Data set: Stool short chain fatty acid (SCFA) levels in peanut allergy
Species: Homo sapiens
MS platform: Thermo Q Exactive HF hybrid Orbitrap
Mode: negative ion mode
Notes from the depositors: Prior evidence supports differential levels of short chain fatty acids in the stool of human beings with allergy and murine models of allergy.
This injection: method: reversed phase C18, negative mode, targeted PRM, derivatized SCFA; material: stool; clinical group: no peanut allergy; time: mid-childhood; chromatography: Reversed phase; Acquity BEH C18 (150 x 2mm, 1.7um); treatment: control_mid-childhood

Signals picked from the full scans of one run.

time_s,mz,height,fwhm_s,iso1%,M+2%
499,202.961,7.8e3,40,-,-
499,377.844,7.5e3,34,-,-
499,383.053,7.5e3,2,-,-
499,308.907,5.6e3,17,-,-
499,255.951,1.3e4,60,-,-
499,280.094,1.0e4,4,-,-
499,328.895,4.9e3,10,-,-
499,241.883,1.4e4,27,-,-
499,225.916,6.6e3,58,-,-
499,209.834,5.8e3,5,-,-
499,237.908,5.7e3,11,-,-
499,219.931,5.4e3,12,-,-
499,239.129,5.1e3,22,-,-
499,336.856,4.9e3,9,-,-
499,391.897,4.9e3,6,-,-
500,261.893,7.3e3,25,-,-
500,415.867,5.7e3,16,-,-
500,274.961,6.5e3,47,-,-
500,241.892,5.6e3,6,-,-
500,205.012,4.9e3,10,-,-
501,265.890,1.4e4,61,-,-
501,174.913,1.3e4,1,-,-
501,318.953,6.8e3,26,-,-
501,298.888,5.7e3,6,-,-
501,249.031,5.1e3,14,-,-
501,174.997,2.3e4,6,-,-
501,235.991,1.2e4,8,-,-
501,181.016,1.1e4,6,-,-
501,271.925,5.8e3,7,-,-
501,199.899,8.1e3,4,-,-
501,272.955,5.0e3,11,-,-
502,174.914,2.2e4,1,-,-
502,235.862,1.3e4,5,-,-
502,180.929,1.1e4,3,-,-
502,301.031,5.1e3,6,-,-
502,380.923,4.9e3,7,-,-
502,164.897,4.9e3,5,-,-
503,458.144,1.3e4,3,-,-
503,187.873,4.9e3,6,-,-
503,379.194,1.5e4,3,-,-
503,185.081,1.0e4,27,-,-
503,352.175,8.0e3,3,-,-
503,208.072,5.3e3,5,-,-
503,154.014,5.1e3,3,-,-
503,384.186,4.8e3,1,-,-
503,315.192,8.5e3,3,-,-
503,373.906,8.2e3,32,-,-
503,460.858,4.9e3,15,-,-
503,183.913,4.9e3,5,-,-
504,307.856,1.2e4,19,-,-
504,199.899,8.0e3,2,-,-
504,259.155,4.8e3,4,-,-
504,385.976,1.6e4,4,-,-
504,294.074,9.0e3,3,-,-
504,267.887,5.4e3,13,-,-
504,340.079,8.0e3,2,-,-
504,243.011,6.5e3,14,-,-
504,338.100,6.4e3,3,-,-
504,368.166,5.7e3,2,-,-
504,207.984,5.4e3,11,-,-
504,188.887,5.1e3,17,-,-
504,168.920,5.0e3,15,-,-
505,420.842,2.1e4,62,-,-
505,322.160,9.8e3,4,-,-
505,265.911,8.0e3,33,-,-
505,229.072,5.7e3,13,-,-
505,444.128,6.9e3,2,-,-
505,345.865,6.5e3,9,-,-
505,263.890,5.4e3,15,-,-
505,160.892,5.4e3,15,-,-
506,337.889,1.2e4,25,-,-
506,256.921,6.3e3,32,-,-
506,453.094,6.0e3,1,-,-
506,295.882,5.5e3,16,-,-
506,231.956,5.2e3,7,-,-
506,358.861,4.9e3,3,-,-
506,252.916,2.6e4,62,-,-
506,333.895,6.3e3,36,-,-
506,238.047,5.9e3,4,-,-
506,194.987,7.9e3,3,-,-
507,464.879,1.0e4,59,-,-
507,199.899,7.4e3,5,-,-
507,388.171,1.3e4,4,-,-
507,273.924,8.2e3,38,-,-
507,328.895,5.1e3,29,-,-
507,416.847,5.0e3,7,-,-
507,173.118,4.9e3,6,-,-
508,174.998,1.4e4,4,-,-
508,181.017,6.9e3,4,-,-
508,256.937,5.1e3,18,-,-
508,306.074,1.9e4,3,-,-
508,414.890,8.5e3,24,-,-
508,207.919,7.0e3,3,-,-
508,272.955,4.9e3,2,-,-
508,208.072,6.6e3,14,-,-
509,368.087,2.4e4,3,18,-
509,414.093,1.8e4,3,-,-
509,365.889,8.4e3,2,-,-
509,174.926,1.1e4,16,-,-
509,249.905,6.3e3,8,-,-
509,234.052,6.3e3,3,-,-
509,396.990,6.3e3,2,-,-
509,290.874,6.2e3,18,-,-
509,166.014,5.9e3,8,-,-
509,207.976,5.6e3,16,-,-
509,321.943,7.5e3,28,-,-
509,194.988,6.6e3,7,-,-
509,248.891,5.3e3,18,-,-
509,228.964,7.0e3,59,-,-
509,159.893,6.0e3,23,-,-
509,207.878,5.7e3,38,-,-
509,298.888,5.1e3,12,-,-
510,215.010,2.1e4,2,-,-
510,235.862,1.3e4,10,-,-
510,207.836,1.3e4,24,-,-
510,325.863,8.5e3,25,-,-
510,158.014,5.2e3,4,-,-
510,174.914,2.3e4,10,-,-
510,205.839,1.5e4,25,-,-
510,327.974,1.4e4,60,-,-
510,310.160,1.1e4,3,-,-
510,180.929,1.1e4,10,-,-
510,453.927,6.6e3,36,-,-
510,183.913,5.8e3,12,-,-
510,355.856,5.2e3,16,-,-
511,190.947,1.8e4,25,-,-
511,274.886,5.1e3,20,-,-
511,231.955,6.2e3,4,-,-
511,300.920,6.0e3,15,-,-
511,363.876,5.9e3,30,-,-
511,154.014,5.5e3,11,-,-
511,366.888,5.3e3,13,-,-
511,217.865,1.7e4,60,-,-
511,307.142,7.2e3,3,-,-
511,352.873,6.7e3,22,-,-
511,392.847,6.3e3,2,-,-
512,264.935,1.7e4,63,-,-
512,323.939,6.5e3,24,-,-
512,215.868,2.8e4,26,-,-
512,294.110,1.3e4,3,-,-
512,298.121,6.0e3,2,-,-
512,164.896,4.9e3,5,-,-
512,386.863,4.9e3,7,-,-
512,252.115,9.5e3,2,-,-
512,462.880,7.4e3,8,-,-
512,180.930,6.7e3,2,-,-
512,166.014,5.2e3,6,-,-
513,253.955,2.1e4,61,-,-
513,165.894,1.5e4,24,-,-
513,181.015,1.1e4,5,-,-
513,199.899,7.7e3,6,-,-
513,411.855,6.6e3,20,-,-
513,207.984,5.5e3,13,-,-
513,209.834,5.3e3,10,-,-
513,157.086,5.1e3,6,-,-
513,235.990,1.3e4,4,-,-
514,174.996,2.3e4,4,-,-
514,171.946,8.9e3,8,-,-
514,213.113,8.7e3,6,-,-
514,173.944,7.1e3,38,-,-
514,243.010,6.3e3,4,-,-
514,448.225,5.2e3,5,-,-
514,162.893,8.2e3,49,-,-
514,209.921,7.2e3,25,-,-
514,234.934,6.6e3,57,-,-
514,272.955,5.8e3,41,-,-
514,380.923,5.1e3,9,-,-
514,297.901,1.9e4,62,-,-
514,182.945,6.9e3,57,-,-
515,191.931,7.9e3,14,-,-
515,342.948,6.9e3,25,-,-
515,361.873,1.9e4,62,-,-
515,403.879,1.2e4,27,-,-
515,265.851,1.0e4,58,-,-
515,235.993,7.1e3,1,-,-
515,174.914,2.3e4,2,-,-
515,399.920,1.4e4,60,-,-
515,235.861,1.3e4,2,-,-
515,207.918,6.0e3,7,-,-
515,253.904,5.2e3,5,-,-
515,180.929,1.1e4,2,-,-
515,327.897,6.7e3,13,-,-
515,323.901,6.1e3,57,-,-
515,241.892,5.2e3,7,-,-
515,214.948,4.9e3,21,-,-
515,196.025,4.8e3,14,-,-
516,488.100,5.3e3,2,-,-
516,278.971,5.0e3,19,-,-
516,235.863,8.3e3,1,-,-
516,207.976,5.3e3,8,-,-
516,174.915,1.4e4,1,-,-
516,180.930,7.2e3,1,-,-
516,336.856,5.4e3,16,-,-
517,447.222,1.7e4,14,-,-
517,475.860,5.2e3,25,-,-
517,220.913,5.1e3,13,-,-
517,294.074,9.1e3,2,-,-
517,240.903,5.2e3,5,-,-
517,215.010,2.0e4,1,-,-
517,386.976,9.6e3,2,-,-
517,290.040,7.7e3,3,-,-
517,166.926,6.4e3,16,-,-
518,188.887,5.8e3,8,-,-
518,236.979,5.5e3,22,-,-
518,242.875,7.1e3,4,-,-
518,485.995,2.8e4,6,-,-
518,199.899,8.4e3,4,-,-
518,223.201,6.1e3,2,-,-
518,189.053,5.3e3,13,-,-
518,343.894,5.1e3,2,-,-
518,467.033,1.4e4,4,-,-
518,417.926,9.3e3,12,-,-
518,204.937,5.9e3,53,-,-
519,456.128,2.6e4,3,22,-
519,477.076,1.4e4,3,-,-
519,469.031,1.3e4,4,-,-
519,171.066,1.1e4,60,-,-
519,339.909,9.0e3,32,-,-
519,223.902,8.7e3,3,-,-
519,486.024,8.4e3,2,-,-
519,487.032,7.9e3,4,-,-
519,324.943,6.2e3,40,-,-
519,491.071,2.2e4,3,15,34
519,472.084,2.1e4,3,-,-
519,234.052,1.5e4,5,-,-
519,489.032,1.0e4,3,-,-
520,174.998,1.5e4,5,-,-
520,471.059,1.5e4,2,-,-
520,485.074,1.4e4,3,-,-
520,182.921,9.6e3,19,-,-
520,198.922,7.5e3,3,-,-
520,456.862,6.5e3,16,-,-
520,373.156,5.0e3,2,-,-
520,448.087,4.9e3,5,-,-
520,373.091,1.6e4,2,-,-
520,486.008,1.0e4,4,-,-
520,283.914,1.5e4,60,-,-
520,294.885,1.2e4,10,-,-
521,241.132,8.0e3,3,-,-
521,261.920,5.7e3,33,-,-
521,176.884,5.1e3,4,-,-
521,295.882,6.0e3,9,-,-
521,269.046,5.8e3,3,-,-
521,342.873,4.9e3,18,-,-
521,199.899,7.9e3,11,-,-
521,226.901,5.2e3,3,-,-
521,434.873,5.2e3,5,-,-
521,320.871,5.0e3,4,-,-
521,174.914,2.3e4,7,-,-
521,256.937,6.5e3,29,-,-
521,352.873,6.4e3,33,-,-
521,354.896,4.9e3,6,-,-
522,235.861,1.2e4,7,-,-
522,219.923,9.1e3,2,-,-
522,226.927,6.0e3,20,-,-
522,280.939,5.4e3,15,-,-
522,168.920,4.9e3,12,-,-
522,380.238,2.0e4,14,-,-
522,369.861,1.1e4,60,-,-
522,354.958,7.8e3,22,-,-
522,485.105,7.7e3,3,-,-
522,164.046,6.9e3,59,-,-
522,152.925,6.5e3,58,-,-
522,271.925,5.9e3,47,-,-
523,211.097,1.2e4,17,-,-
523,196.947,8.9e3,32,-,-
523,234.158,6.5e3,58,-,-
523,460.858,5.5e3,3,-,-
523,388.879,5.0e3,4,-,-
523,247.887,5.0e3,3,-,-
524,198.093,2.1e4,3,-,-
524,181.015,1.1e4,3,-,-
524,243.012,6.4e3,3,-,-
524,276.980,5.0e3,2,-,-
524,429.860,9.9e3,24,-,-
524,244.099,5.0e3,2,-,-
524,171.931,5.0e3,7,-,-
524,174.996,2.4e4,3,-,-
524,330.900,1.8e4,62,-,-
524,463.175,6.0e3,2,-,-
524,207.984,5.8e3,5,-,-
524,288.103,5.8e3,14,-,-
524,164.897,5.1e3,3,-,-
525,269.906,7.0e3,47,-,-
525,172.982,6.1e3,53,-,-
525,386.119,1.2e4,2,-,-
525,488.100,8.3e3,3,-,-
525,420.860,4.9e3,19,-,-
525,458.144,6.0e3,3,-,-
526,436.878,1.5e4,33,-,-
526,356.112,1.6e4,3,-,-
526,419.108,5.9e3,3,-,-
527,215.010,2.1e4,2,-,-
527,236.068,1.1e4,3,-,-
527,180.929,1.1e4,8,-,-
527,162.019,1.1e4,4,-,-
527,185.006,5.4e3,1,-,-
527,287.913,4.9e3,12,-,-
527,271.062,6.8e3,3,-,-
527,230.900,6.3e3,57,-,-
527,208.072,5.0e3,9,-,-
528,300.919,5.3e3,32,-,-
528,301.031,4.9e3,2,-,-
528,290.949,6.0e3,12,-,-
528,342.873,5.3e3,5,-,-
529,415.867,6.6e3,31,-,-
529,463.123,1.6e4,5,-,-
529,265.876,2.1e4,3,-,-
529,242.875,8.7e3,8,-,-
529,267.873,5.1e3,2,-,-
530,311.834,5.9e3,3,-,-
530,224.921,1.1e4,59,-,-
530,323.939,6.5e3,13,-,-
530,188.907,5.2e3,6,-,-
530,455.097,3.0e4,3,24,-
530,201.906,1.0e4,53,-,-
530,199.002,5.6e3,59,-,-
530,292.094,5.5e3,2,-,-
530,477.191,5.0e3,3,-,-
531,160.892,5.4e3,24,-,-
531,234.052,6.9e3,4,-,-
531,193.926,6.3e3,49,-,-
531,441.893,5.9e3,30,-,-
531,456.862,5.5e3,7,-,-
531,196.025,5.3e3,19,-,-
532,181.973,1.6e4,8,-,-
532,411.855,5.2e3,30,-,-
532,314.874,1.5e4,61,-,-
532,181.016,1.1e4,6,-,-
532,351.901,6.0e3,31,-,-
532,166.014,6.0e3,14,-,-
532,235.990,1.3e4,6,-,-
532,255.922,7.6e3,24,-,-
532,400.910,6.4e3,32,-,-
532,173.118,4.9e3,30,-,-
533,160.975,1.5e4,61,-,-
533,456.880,4.9e3,3,-,-
533,174.915,1.9e4,1,-,-
533,293.885,1.4e4,60,-,-
533,235.863,1.1e4,5,-,-
533,180.930,9.7e3,2,-,-
534,249.905,5.6e3,21,-,-
534,397.826,5.0e3,2,-,-
534,286.970,1.2e4,61,-,-
534,484.159,1.0e4,2,-,-
534,322.141,9.8e3,3,-,-
534,174.915,1.6e4,3,-,-
534,356.831,9.8e3,59,-,-
534,159.102,9.0e3,15,-,-
534,159.893,5.5e3,26,-,-
534,311.852,5.3e3,11,-,-
534,475.860,4.9e3,19,-,-
534,324.084,1.1e4,3,-,-
534,199.898,7.5e3,9,-,-
535,214.018,1.4e4,25,-,-
535,458.862,7.9e3,35,-,-
535,207.918,5.6e3,3,-,-
536,239.129,5.5e3,18,-,-
536,249.030,4.9e3,25,-,-
536,437.099,1.0e4,3,-,-
536,360.975,5.9e3,30,-,-
536,164.897,5.1e3,6,-,-
536,363.889,5.0e3,6,-,-
536,464.118,1.2e4,3,-,-
536,334.881,6.5e3,58,-,-
536,168.920,4.9e3,21,-,-
536,278.971,4.9e3,20,-,-
537,339.885,8.4e3,20,-,-
537,489.830,6.6e3,14,-,-
537,278.188,6.4e3,22,-,-
538,390.875,1.3e4,60,-,-
538,365.889,8.1e3,2,-,-
538,452.195,6.8e3,2,-,-
538,284.932,5.4e3,12,-,-
538,299.082,5.2e3,2,-,-
538,174.996,2.2e4,10,-,-
538,235.990,1.3e4,10,-,-
538,377.219,7.9e3,11,-,-
538,305.099,6.8e3,4,-,-
538,176.884,5.8e3,21,-,-
538,247.963,7.8e3,15,-,-
538,185.006,4.8e3,20,-,-
538,237.111,2.8e4,4,-,-
538,339.911,7.4e3,18,-,-
538,301.935,5.7e3,31,-,-
538,154.014,5.0e3,13,-,-
539,174.913,2.0e4,8,-,-
539,235.860,1.1e4,8,-,-
539,297.993,7.8e3,24,-,-
539,272.945,6.3e3,49,-,-
539,399.106,7.8e3,3,-,-
539,460.858,5.9e3,22,-,-
539,171.019,4.9e3,5,-,-
540,344.145,1.5e4,3,-,-
540,169.086,5.1e3,5,-,-
540,341.126,5.9e3,3,-,-
540,242.875,9.4e3,9,-,-
540,261.893,7.7e3,32,-,-
540,222.984,4.8e3,6,-,-
541,164.897,5.7e3,11,-,-
